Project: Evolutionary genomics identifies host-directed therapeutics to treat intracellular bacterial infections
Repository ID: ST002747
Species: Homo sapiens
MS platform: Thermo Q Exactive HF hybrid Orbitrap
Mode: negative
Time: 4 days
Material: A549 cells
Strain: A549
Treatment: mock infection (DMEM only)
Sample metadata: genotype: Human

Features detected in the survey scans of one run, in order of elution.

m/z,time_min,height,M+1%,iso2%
719.5355,5.27,1.2e5,42,-
502.2946,5.27,1.1e5,-,-
231.0448,5.27,1.1e5,-,-
212.8814,5.28,3.6e5,-,-
274.1119,5.28,1.1e5,-,-
214.8784,5.29,2.5e5,-,-
227.9368,5.29,1.4e5,-,-
538.3154,5.30,8.0e5,28,-
462.2993,5.30,1.8e5,29,-
568.3625,5.31,8.0e5,30,6
497.1675,5.31,4.8e5,-,-
248.0800,5.33,7.6e5,-,-
500.2786,5.33,3.4e5,31,-
119.0349,5.33,1.4e5,-,-
89.0131,5.33,1.2e5,-,-
188.9845,5.33,1.1e5,-,-
572.3842,5.33,1.0e5,-,-
61.9882,5.33,9.1e5,-,-
615.4013,5.33,1.4e5,-,-
563.3614,5.33,1.1e5,25,30
566.3466,5.34,7.7e5,34,-
105.0192,5.34,9.9e4,-,-
248.5817,5.35,2.2e5,-,-
498.1708,5.35,1.2e5,-,-
478.2941,5.36,2.7e5,32,-
512.2995,5.36,1.6e5,27,-
554.3833,5.36,1.1e5,-,-
582.3417,5.38,2.0e5,-,-
68.9957,5.38,1.8e5,-,-
277.0499,5.39,2.6e5,12,-
552.3674,5.40,2.9e5,33,-
530.3024,5.40,2.0e5,36,34
241.0722,5.40,2.0e5,-,-
277.1404,5.40,1.6e5,-,-
684.3675,5.40,1.3e5,31,-
538.3154,5.41,7.3e5,28,-
143.0461,5.41,5.0e5,-,-
303.0268,5.41,4.5e5,10,-
380.0788,5.41,4.1e5,-,-
299.0318,5.41,1.4e5,-,-
330.9699,5.41,1.0e5,-,-
61.9882,5.42,1.2e6,-,-
225.0106,5.43,1.1e6,-,-
191.0296,5.43,1.0e6,-,-
252.0296,5.43,5.9e5,9,5
227.0076,5.43,4.6e5,-,-
288.9588,5.43,4.0e5,-,-
313.8989,5.43,3.8e5,-,-
314.9069,5.43,3.6e5,7,57
111.0563,5.43,2.7e5,-,-
315.8957,5.43,2.3e5,-,-
381.0702,5.43,2.2e5,-,-
278.9299,5.43,2.1e5,-,-
156.0496,5.43,1.7e5,-,-
329.9620,5.43,1.7e5,-,-
189.0440,5.43,1.6e5,-,-
483.1518,5.43,1.2e5,-,-
233.0408,5.43,1.0e5,-,-
401.0570,5.44,2.0e5,14,-
351.8725,5.44,1.4e5,-,-
432.9946,5.44,1.3e5,-,-
287.0106,5.45,1.0e5,-,-
257.0214,5.45,2.7e5,-,-
188.9888,5.45,1.5e5,-,-
450.2629,5.46,1.8e5,20,-
246.9926,5.46,1.6e5,-,-
349.8758,5.46,1.1e5,-,-
568.3626,5.46,1.9e5,32,-
512.2997,5.48,4.0e5,26,-
573.3908,5.48,2.7e5,36,-
566.3467,5.49,1.6e5,-,-
195.8108,5.49,3.6e5,-,-
61.9882,5.50,1.2e6,-,-
480.3099,5.51,5.9e5,27,-
197.8079,5.51,5.3e5,-,-
255.8222,5.51,4.5e5,-,-
199.8050,5.51,2.3e5,-,-
485.3380,5.51,1.9e5,30,-
259.8162,5.51,1.5e5,-,-
126.8809,5.51,1.2e5,-,-
257.8192,5.52,4.4e5,-,-
478.2942,5.52,3.3e5,25,-
540.3311,5.53,7.3e5,27,6
341.0674,5.53,2.9e5,-,-
191.8551,5.54,1.1e5,-,-
126.8809,5.55,1.2e5,-,-
141.8679,5.55,1.1e5,-,-
187.8610,5.57,1.1e6,-,-
166.8331,5.57,1.4e5,-,-
248.0801,5.57,5.4e5,36,-
464.3149,5.57,1.6e5,29,-
189.8580,5.58,7.5e5,-,-
116.9285,5.58,5.0e5,-,-
497.1676,5.58,3.8e5,32,-
526.3516,5.58,3.2e5,25,-
240.9109,5.58,1.1e5,-,-
161.8424,5.59,1.0e5,-,-
258.9159,5.60,9.9e4,-,-
265.0191,5.60,1.9e5,-,-
172.8678,5.60,1.6e5,-,-
